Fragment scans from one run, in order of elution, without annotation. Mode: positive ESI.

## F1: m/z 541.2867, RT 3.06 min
539.2756:4 541.2824:100

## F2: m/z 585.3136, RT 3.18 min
583.2854:11 585.3064:100

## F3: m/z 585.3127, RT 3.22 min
583.2977:4 585.3091:100

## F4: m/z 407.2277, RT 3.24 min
339.2149:3 405.2097:11 407.2257:100

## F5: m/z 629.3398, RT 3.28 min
627.2248:4 627.3269:4 629.3362:100

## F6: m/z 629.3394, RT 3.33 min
303.0503:22 304.0542:5 627.3062:5 629.3365:100

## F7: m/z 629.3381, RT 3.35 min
145.0499:6 303.0491:100 304.0539:29 305.0576:5 567.3068:8 629.3356:51

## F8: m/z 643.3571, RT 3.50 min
317.0654:2 643.3536:100

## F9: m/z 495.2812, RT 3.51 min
493.2645:17 495.2773:100

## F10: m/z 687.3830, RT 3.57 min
133.0867:1 687.3799:100

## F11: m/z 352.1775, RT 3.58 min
145.0159:11 163.0273:13 167.0664:9 189.0414:25 207.0540:9 211.0879:9 219.0552:11 233.0705:13 251.0783:16 255.1180:15 307.1070:15 308.1467:11 330.1649:31 352.1747:100

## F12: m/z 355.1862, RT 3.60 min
139.0483:100 140.0514:53 335.1605:66 355.1851:43

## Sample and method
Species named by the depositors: Homo sapiens
Instrument: maXis
Sample: material: child mattress dust
Title: Mattress Dust
Accession: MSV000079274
